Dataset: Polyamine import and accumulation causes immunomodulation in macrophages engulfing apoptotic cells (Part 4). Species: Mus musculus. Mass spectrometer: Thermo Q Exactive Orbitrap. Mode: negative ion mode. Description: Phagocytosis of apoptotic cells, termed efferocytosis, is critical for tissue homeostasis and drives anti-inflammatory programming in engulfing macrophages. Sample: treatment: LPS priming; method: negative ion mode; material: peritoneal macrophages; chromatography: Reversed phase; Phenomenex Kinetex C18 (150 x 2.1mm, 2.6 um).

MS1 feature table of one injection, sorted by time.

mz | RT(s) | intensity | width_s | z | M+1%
242.115 | 146 | 9.6e3 | 11 | - | -
361.278 | 146 | 9.5e3 | 8 | - | -
137.082 | 146 | 8.8e3 | 3 | - | -
116.931 | 147 | 2.8e4 | 14 | - | -
277.217 | 147 | 2.3e4 | 2 | - | -
187.098 | 147 | 1.4e4 | 52 | - | -
293.127 | 147 | 1.3e4 | 14 | - | -
92.973 | 147 | 9.0e3 | 4 | - | -
106.043 | 147 | 1.1e5 | 13 | - | -
176.082 | 147 | 1.5e4 | 52 | - | -
219.088 | 147 | 1.5e4 | 53 | - | -
109.050 | 147 | 1.1e4 | 12 | - | -
106.046 | 148 | 2.4e4 | 6 | - | -
171.101 | 148 | 2.0e4 | 3 | - | -
253.095 | 148 | 1.2e4 | 14 | - | -
246.099 | 148 | 1.1e4 | 8 | - | -
207.088 | 148 | 8.8e3 | 2 | - | -
125.017 | 148 | 8.7e3 | 2 | - | -
96.027 | 148 | 1.0e4 | 6 | - | -
240.088 | 148 | 9.7e3 | 5 | - | -
147.074 | 148 | 9.6e3 | 6 | - | -
125.045 | 148 | 8.6e3 | 3 | - | -
122.046 | 148 | 8.3e3 | 2 | - | -
97.027 | 148 | 1.0e4 | 6 | - | -
123.901 | 148 | 9.7e3 | 4 | - | -
244.083 | 149 | 1.1e4 | 33 | - | -
371.120 | 149 | 2.0e4 | 2 | - | -
224.068 | 149 | 9.9e3 | 6 | - | -
249.089 | 149 | 8.4e3 | 6 | - | -
141.066 | 150 | 1.3e4 | 30 | - | -
257.079 | 150 | 1.1e4 | 3 | - | -
185.065 | 150 | 8.8e3 | 7 | - | -
291.111 | 150 | 1.4e4 | 13 | - | -
226.092 | 150 | 1.2e4 | 16 | - | -
533.351 | 150 | 1.1e4 | 5 | - | -
94.924 | 150 | 1.0e4 | 9 | - | -
222.078 | 150 | 1.0e4 | 3 | - | -
245.079 | 150 | 8.9e3 | 5 | - | -
185.070 | 150 | 8.8e3 | 3 | - | -
214.092 | 150 | 1.6e4 | 37 | - | -
267.111 | 150 | 1.0e4 | 6 | - | -
269.115 | 150 | 9.2e3 | 3 | - | -
108.046 | 151 | 2.2e4 | 2 | - | -
202.109 | 151 | 1.3e4 | 34 | - | -
162.049 | 151 | 9.9e3 | 3 | - | -
153.867 | 151 | 8.3e3 | 3 | - | -
417.340 | 151 | 1.2e4 | 39 | - | -
213.077 | 151 | 1.2e4 | 8 | - | -
91.012 | 151 | 9.5e3 | 10 | - | -
101.059 | 151 | 8.2e3 | 3 | - | -
182.056 | 152 | 1.3e4 | 29 | - | -
170.071 | 152 | 1.2e4 | 16 | - | -
102.001 | 152 | 1.0e4 | 8 | - | -
171.076 | 152 | 9.6e3 | 5 | - | -
137.082 | 152 | 9.2e3 | 2 | - | -
168.077 | 152 | 1.3e4 | 10 | - | -
389.283 | 152 | 8.6e3 | 6 | - | -
108.046 | 153 | 2.3e4 | 8 | - | -
174.049 | 153 | 9.8e3 | 13 | - | -
242.104 | 153 | 8.7e3 | 3 | - | -
303.233 | 153 | 6.8e4 | 2 | - | -
217.072 | 154 | 1.6e4 | 27 | - | -
114.008 | 154 | 1.4e4 | 9 | - | -
245.079 | 154 | 1.1e4 | 2 | - | -
213.052 | 154 | 8.7e3 | 4 | - | -
391.316 | 154 | 4.1e4 | 27 | - | -
106.028 | 154 | 1.4e4 | 20 | - | -
160.934 | 154 | 1.4e4 | 29 | - | -
106.051 | 154 | 1.1e4 | 3 | - | -
329.248 | 154 | 2.1e4 | 2 | - | -
67.000 | 154 | 8.2e3 | 3 | - | -
124.026 | 155 | 1.1e4 | 7 | - | -
159.049 | 155 | 1.1e4 | 2 | - | -
123.006 | 156 | 9.7e3 | 8 | - | -
311.295 | 156 | 5.9e4 | 4 | 1 | 24
116.931 | 156 | 2.5e4 | 13 | - | -
150.041 | 156 | 1.0e4 | 3 | - | -
135.074 | 156 | 7.3e3 | 3 | - | -
209.057 | 157 | 9.0e3 | 4 | - | -
195.067 | 157 | 8.0e3 | 2 | - | -
253.217 | 157 | 9.5e4 | 2 | 1 | 16
500.278 | 157 | 2.4e4 | 5 | - | -
192.088 | 157 | 1.2e4 | 5 | - | -
226.092 | 157 | 1.0e4 | 9 | - | -
246.099 | 157 | 9.4e3 | 4 | - | -
788.543 | 157 | 8.6e3 | 3 | - | -
245.079 | 157 | 8.1e3 | 2 | - | -
389.335 | 157 | 8.0e3 | 4 | - | -
137.022 | 157 | 8.2e3 | 6 | - | -
256.095 | 158 | 1.2e4 | 39 | - | -
167.045 | 158 | 7.6e3 | 4 | - | -
181.072 | 158 | 1.1e4 | 12 | - | -
154.040 | 158 | 8.2e3 | 3 | - | -
122.011 | 158 | 8.0e3 | 3 | - | -
182.949 | 158 | 7.5e3 | 3 | - | -
147.074 | 159 | 1.2e4 | 10 | - | -
169.061 | 159 | 1.1e4 | 23 | - | -
85.039 | 159 | 8.8e3 | 4 | - | -
181.036 | 159 | 8.8e3 | 3 | - | -
201.041 | 159 | 8.5e3 | 2 | - | -
175.098 | 159 | 1.4e4 | 57 | - | -
528.272 | 159 | 1.2e4 | 3 | - | -
162.085 | 159 | 1.1e4 | 12 | - | -
259.095 | 159 | 9.4e3 | 13 | - | -
133.027 | 159 | 7.0e3 | 3 | - | -
133.003 | 160 | 8.0e3 | 5 | - | -
114.007 | 161 | 1.4e4 | 4 | - | -
132.006 | 161 | 9.8e3 | 3 | - | -
242.104 | 161 | 1.1e4 | 7 | - | -
224.068 | 161 | 9.3e3 | 7 | - | -
140.024 | 161 | 8.8e3 | 7 | - | -
153.991 | 161 | 8.3e3 | 4 | - | -
194.056 | 161 | 8.2e3 | 4 | - | -
242.115 | 161 | 7.7e3 | 5 | - | -
129.044 | 161 | 1.6e4 | 54 | - | -
239.077 | 162 | 1.2e4 | 4 | - | -
253.120 | 162 | 9.5e3 | 8 | - | -
206.076 | 162 | 8.3e3 | 4 | - | -
150.041 | 162 | 1.1e4 | 8 | - | -
226.109 | 162 | 1.1e4 | 10 | - | -
283.264 | 162 | 1.1e4 | 9 | - | -
222.078 | 162 | 9.6e3 | 6 | - | -
201.097 | 162 | 7.3e3 | 3 | - | -
139.069 | 163 | 1.1e4 | 10 | - | -
182.949 | 163 | 1.0e4 | 8 | - | -
156.040 | 163 | 9.1e3 | 6 | - | -
116.923 | 163 | 3.3e4 | 14 | - | -
389.289 | 163 | 1.8e4 | 2 | - | -
174.886 | 163 | 1.8e4 | 32 | - | -
106.070 | 163 | 1.2e4 | 15 | - | -
171.076 | 163 | 1.1e4 | 8 | - | -
143.045 | 163 | 8.0e3 | 2 | - | -
179.093 | 163 | 1.2e4 | 29 | - | -
126.066 | 163 | 1.1e4 | 37 | - | -
214.084 | 163 | 1.0e4 | 6 | - | -
101.059 | 163 | 8.2e3 | 2 | - | -
241.217 | 164 | 1.0e5 | 2 | - | -
305.248 | 164 | 2.9e4 | 2 | - | -
114.007 | 165 | 1.3e4 | 15 | - | -
203.104 | 165 | 8.7e3 | 4 | - | -
257.079 | 165 | 8.5e3 | 6 | - | -
96.027 | 165 | 8.3e3 | 5 | - | -
183.030 | 165 | 8.0e3 | 5 | - | -
108.046 | 165 | 1.7e4 | 3 | - | -
377.290 | 165 | 1.2e4 | 11 | - | -
168.077 | 165 | 1.1e4 | 10 | - | -
94.979 | 165 | 1.1e4 | 12 | - | -
122.023 | 165 | 8.6e3 | 6 | - | -
195.067 | 165 | 7.8e3 | 2 | - | -
137.082 | 165 | 1.1e4 | 6 | - | -
140.985 | 165 | 1.1e4 | 8 | - | -
167.045 | 165 | 9.1e3 | 4 | - | -
123.901 | 166 | 1.3e4 | 20 | - | -
174.049 | 166 | 8.4e3 | 4 | - | -
116.924 | 166 | 3.5e4 | 5 | - | -
111.038 | 166 | 1.5e4 | 54 | - | -
170.071 | 166 | 9.4e3 | 3 | - | -
154.040 | 166 | 8.1e3 | 4 | - | -
116.931 | 167 | 2.8e4 | 9 | - | -
137.890 | 167 | 1.3e4 | 25 | - | -
194.056 | 167 | 8.7e3 | 5 | - | -
190.036 | 167 | 8.2e3 | 7 | - | -
132.899 | 167 | 1.7e4 | 29 | - | -
267.233 | 167 | 1.5e4 | 4 | - | -
207.088 | 167 | 8.9e3 | 7 | - | -
239.077 | 167 | 1.2e4 | 8 | - | -
259.094 | 167 | 1.0e4 | 4 | - | -
157.061 | 167 | 8.5e3 | 9 | - | -
267.100 | 168 | 9.9e3 | 5 | - | -
105.027 | 168 | 7.3e3 | 4 | - | -
97.027 | 168 | 1.1e4 | 6 | - | -
133.022 | 168 | 8.7e3 | 4 | - | -
109.059 | 168 | 8.6e3 | 2 | - | -
220.083 | 169 | 1.4e4 | 43 | - | -
109.050 | 169 | 1.3e4 | 29 | - | -
201.052 | 169 | 9.0e3 | 4 | - | -
98.043 | 169 | 8.5e3 | 5 | - | -
331.264 | 169 | 3.5e4 | 2 | - | -
91.002 | 169 | 1.2e4 | 32 | - | -
235.073 | 169 | 9.8e3 | 3 | - | -
101.059 | 169 | 9.6e3 | 3 | - | -
156.040 | 170 | 7.9e3 | 4 | - | -
201.041 | 170 | 1.0e4 | 11 | - | -
199.081 | 171 | 1.4e4 | 43 | - | -
125.009 | 171 | 1.1e4 | 3 | - | -
167.056 | 171 | 1.4e4 | 46 | - | -
140.985 | 171 | 9.1e3 | 5 | - | -
246.099 | 171 | 8.9e3 | 4 | - | -
93.021 | 172 | 8.8e3 | 2 | - | -
273.110 | 172 | 8.1e3 | 7 | - | -
102.955 | 172 | 8.4e3 | 4 | - | -
116.931 | 173 | 2.7e4 | 6 | - | -
207.088 | 173 | 1.2e4 | 2 | - | -
164.009 | 173 | 1.0e4 | 5 | - | -
147.074 | 173 | 9.5e3 | 2 | - | -
270.111 | 173 | 1.4e4 | 39 | - | -
192.088 | 173 | 1.2e4 | 18 | - | -
245.079 | 173 | 1.0e4 | 14 | - | -
222.078 | 173 | 1.0e4 | 6 | - | -
248.973 | 174 | 2.7e4 | 10 | - | -
305.127 | 174 | 1.4e4 | 10 | - | -
153.867 | 174 | 1.4e4 | 22 | - | -
239.068 | 174 | 1.3e4 | 21 | - | -
162.049 | 174 | 1.4e4 | 24 | - | -
190.036 | 174 | 1.2e4 | 5 | - | -
178.025 | 174 | 1.1e4 | 4 | - | -
174.049 | 175 | 1.1e4 | 7 | - | -
201.097 | 175 | 1.0e4 | 6 | - | -
131.024 | 175 | 1.2e4 | 5 | - | -
265.095 | 175 | 1.0e4 | 4 | - | -
136.033 | 175 | 1.3e4 | 14 | - | -
213.052 | 175 | 1.2e4 | 8 | - | -
511.473 | 176 | 9.8e4 | 2 | 1 | 42
301.238 | 176 | 5.4e4 | 2 | - | -
286.215 | 176 | 2.5e4 | 2 | - | -
214.109 | 176 | 1.6e4 | 56 | - | -
150.049 | 176 | 1.5e4 | 33 | - | -
174.085 | 176 | 1.4e4 | 28 | - | -
158.010 | 176 | 1.4e4 | 7 | - | -
81.003 | 176 | 1.3e4 | 4 | - | -
226.092 | 176 | 1.3e4 | 9 | - | -
267.111 | 176 | 1.3e4 | 2 | - | -
249.089 | 176 | 1.3e4 | 13 | - | -
226.109 | 176 | 1.3e4 | 2 | - | -
125.017 | 176 | 1.3e4 | 5 | - | -
122.046 | 176 | 1.2e4 | 15 | - | -
123.901 | 176 | 1.2e4 | 2 | - | -
165.004 | 176 | 1.1e4 | 7 | - | -
202.109 | 176 | 1.0e4 | 7 | - | -
351.220 | 176 | 6.7e4 | 3 | - | -
83.026 | 176 | 2.2e4 | 5 | - | -
131.060 | 176 | 1.4e4 | 47 | - | -
147.055 | 176 | 1.2e4 | 35 | - | -
116.931 | 177 | 2.7e4 | 15 | - | -
114.008 | 177 | 2.5e4 | 11 | - | -
199.081 | 177 | 1.3e4 | 7 | - | -
160.038 | 177 | 1.1e4 | 3 | - | -
170.071 | 178 | 1.1e4 | 12 | - | -
611.543 | 178 | 2.6e4 | 2 | - | -
253.103 | 178 | 9.8e3 | 4 | - | -
155.045 | 179 | 1.3e4 | 48 | - | -
106.051 | 179 | 1.3e4 | 14 | - | -
150.049 | 179 | 1.3e4 | 9 | - | -
157.122 | 179 | 1.4e4 | 30 | - | -
122.023 | 179 | 1.2e4 | 5 | - | -
195.051 | 179 | 1.1e4 | 12 | - | -
171.041 | 180 | 1.2e4 | 5 | - | -
244.083 | 180 | 1.1e4 | 3 | - | -
153.867 | 180 | 1.0e4 | 5 | - | -
99.007 | 180 | 1.6e4 | 22 | - | -
185.065 | 180 | 1.4e4 | 20 | - | -
192.052 | 180 | 1.4e4 | 11 | - | -
160.025 | 180 | 1.3e4 | 3 | - | -
367.261 | 180 | 3.2e4 | 74 | - | -
131.024 | 180 | 1.3e4 | 4 | - | -
122.030 | 180 | 1.2e4 | 4 | - | -
195.067 | 180 | 1.2e4 | 3 | - | -
222.078 | 181 | 1.3e4 | 7 | - | -
519.390 | 181 | 1.3e4 | 4 | - | -
283.264 | 181 | 1.3e4 | 6 | - | -
187.098 | 181 | 1.2e4 | 3 | - | -
192.088 | 181 | 1.1e4 | 7 | - | -
224.068 | 181 | 1.4e4 | 12 | - | -
152.082 | 182 | 1.2e4 | 5 | - | -
119.946 | 182 | 1.1e4 | 3 | - | -
165.004 | 182 | 1.1e4 | 4 | - | -
305.126 | 182 | 1.7e4 | 18 | - | -
217.072 | 183 | 1.5e4 | 14 | - | -
182.949 | 183 | 1.5e4 | 7 | - | -
114.029 | 183 | 1.3e4 | 7 | - | -
214.084 | 183 | 1.3e4 | 6 | - | -
122.047 | 183 | 1.2e4 | 4 | - | -
68.994 | 184 | 1.5e4 | 24 | - | -
182.056 | 184 | 1.1e4 | 5 | - | -
155.045 | 184 | 1.1e4 | 4 | - | -
534.408 | 185 | 1.5e4 | 15 | - | -
176.065 | 185 | 1.1e4 | 4 | - | -
131.060 | 185 | 1.3e4 | 5 | - | -
365.264 | 185 | 8.3e4 | 81 | - | -
269.248 | 185 | 3.2e4 | 3 | - | -
291.111 | 185 | 1.6e4 | 23 | - | -
178.025 | 185 | 1.5e4 | 8 | - | -
105.027 | 185 | 1.3e4 | 7 | - | -
107.039 | 186 | 2.6e4 | 34 | - | -
167.035 | 186 | 2.0e4 | 16 | - | -
224.068 | 186 | 1.3e4 | 9 | - | -
118.014 | 186 | 1.3e4 | 6 | - | -
140.938 | 186 | 1.3e4 | 7 | - | -
154.040 | 186 | 1.1e4 | 10 | - | -
146.010 | 186 | 1.1e4 | 3 | - | -
106.048 | 187 | 2.7e4 | 5 | - | -
148.025 | 188 | 1.8e4 | 10 | - | -
123.901 | 188 | 1.3e4 | 11 | - | -
245.079 | 188 | 1.2e4 | 4 | - | -
147.055 | 188 | 1.1e4 | 3 | - | -
129.044 | 188 | 1.3e4 | 3 | - | -
201.041 | 188 | 1.8e4 | 8 | - | -
125.009 | 188 | 1.6e4 | 15 | - | -
173.009 | 188 | 1.4e4 | 6 | - | -
257.115 | 188 | 1.4e4 | 46 | - | -
96.044 | 188 | 1.4e4 | 60 | - | -
125.927 | 188 | 1.2e4 | 4 | - | -
153.867 | 188 | 1.1e4 | 3 | - | -
116.931 | 189 | 3.2e4 | 27 | - | -
417.322 | 189 | 2.3e4 | 2 | - | -
168.040 | 189 | 1.7e4 | 60 | - | -
136.033 | 189 | 1.2e4 | 3 | - | -
509.361 | 189 | 2.3e4 | 18 | - | -
135.062 | 189 | 1.2e4 | 13 | - | -
270.111 | 190 | 1.6e4 | 13 | - | -
269.248 | 190 | 5.8e4 | 2 | - | -
101.059 | 190 | 1.3e4 | 7 | - | -
108.046 | 190 | 2.9e4 | 3 | - | -
366.267 | 190 | 2.2e4 | 48 | - | -
235.073 | 190 | 1.6e4 | 3 | - | -
124.058 | 190 | 1.3e4 | 6 | - | -
105.027 | 191 | 1.2e4 | 3 | - | -
205.965 | 192 | 1.6e4 | 23 | - | -
197.046 | 192 | 1.5e4 | 3 | - | -
71.012 | 192 | 1.4e4 | 15 | - | -
248.973 | 193 | 2.3e4 | 3 | - | -
132.032 | 193 | 1.4e4 | 3 | - | -
153.867 | 193 | 1.2e4 | 3 | - | -
114.029 | 193 | 1.2e4 | 2 | - | -
187.098 | 193 | 1.1e4 | 4 | - | -
116.923 | 193 | 4.0e4 | 3 | - | -
110.011 | 193 | 1.5e4 | 3 | - | -
143.106 | 193 | 1.5e4 | 9 | - | -
147.043 | 193 | 1.4e4 | 9 | - | -
174.933 | 193 | 1.4e4 | 8 | - | -
174.049 | 193 | 1.3e4 | 4 | - | -
147.006 | 193 | 1.3e4 | 2 | - | -
170.010 | 193 | 1.3e4 | 2 | - | -
232.083 | 193 | 2.1e4 | 38 | - | -
167.056 | 193 | 1.5e4 | 22 | - | -
129.044 | 193 | 1.4e4 | 6 | - | -
241.120 | 193 | 1.3e4 | 7 | - | -
137.058 | 193 | 1.3e4 | 3 | - | -
158.058 | 194 | 1.5e4 | 3 | - | -
160.033 | 194 | 1.5e4 | 10 | - | -
131.060 | 194 | 1.3e4 | 5 | - | -
145.059 | 194 | 1.2e4 | 15 | - | -
217.072 | 194 | 1.2e4 | 5 | - | -
91.002 | 194 | 1.1e4 | 3 | - | -
111.038 | 195 | 1.7e4 | 14 | - | -
104.011 | 195 | 1.6e4 | 10 | - | -
124.058 | 195 | 1.4e4 | 8 | - | -
222.078 | 195 | 1.3e4 | 6 | - | -
253.084 | 195 | 2.1e4 | 46 | - | -
214.109 | 195 | 1.5e4 | 9 | - | -
192.088 | 195 | 1.3e4 | 7 | - | -
122.046 | 195 | 1.2e4 | 5 | - | -
154.024 | 196 | 3.2e4 | 48 | - | -
156.065 | 196 | 2.2e4 | 42 | - | -
249.089 | 196 | 1.7e4 | 4 | - | -
109.058 | 196 | 1.5e4 | 2 | - | -
122.030 | 196 | 1.5e4 | 12 | - | -
124.039 | 196 | 1.9e4 | 37 | - | -
105.027 | 196 | 1.5e4 | 7 | - | -
177.985 | 196 | 1.3e4 | 4 | - | -
160.910 | 196 | 6.5e4 | 52 | - | -
214.092 | 196 | 2.6e4 | 34 | - | -
174.886 | 196 | 2.2e4 | 25 | - | -
137.054 | 196 | 2.1e4 | 82 | - | -
162.049 | 196 | 1.7e4 | 21 | - | -
235.073 | 196 | 1.4e4 | 4 | - | -
239.077 | 196 | 1.3e4 | 9 | - | -
168.040 | 197 | 1.7e4 | 3 | - | -
267.111 | 197 | 1.6e4 | 9 | - | -
101.059 | 197 | 1.5e4 | 3 | - | -
172.097 | 197 | 1.5e4 | 3 | - | -
253.120 | 197 | 1.4e4 | 3 | - | -
71.012 | 197 | 1.4e4 | 2 | - | -
150.049 | 197 | 1.4e4 | 11 | - | -
120.027 | 197 | 1.3e4 | 4 | - | -
110.998 | 198 | 1.8e4 | 52 | - | -
197.082 | 198 | 1.9e4 | 11 | - | -
116.001 | 198 | 1.8e4 | 5 | - | -
133.022 | 198 | 1.8e4 | 22 | - | -
114.029 | 198 | 1.5e4 | 3 | - | -
68.994 | 198 | 1.4e4 | 9 | - | -
173.065 | 198 | 4.7e4 | 47 | - | -
116.923 | 198 | 3.8e4 | 7 | - | -
116.924 | 198 | 3.3e4 | 4 | - | -
199.062 | 198 | 2.8e4 | 39 | - | -
199.081 | 198 | 1.8e4 | 13 | - | -
123.901 | 198 | 1.5e4 | 4 | - | -
185.070 | 198 | 1.4e4 | 7 | - | -
147.055 | 198 | 1.4e4 | 6 | - | -
135.062 | 198 | 1.3e4 | 4 | - | -
215.057 | 198 | 1.2e4 | 5 | - | -
248.973 | 199 | 1.4e4 | 6 | - | -
534.409 | 199 | 1.4e4 | 2 | - | -
159.041 | 199 | 1.8e4 | 7 | - | -
87.044 | 199 | 1.6e4 | 17 | - | -
70.011 | 200 | 2.2e4 | 43 | - | -
181.036 | 200 | 1.8e4 | 4 | - | -
171.041 | 200 | 1.2e4 | 2 | - | -
71.012 | 200 | 1.2e4 | 3 | - | -
136.033 | 201 | 1.5e4 | 11 | - | -
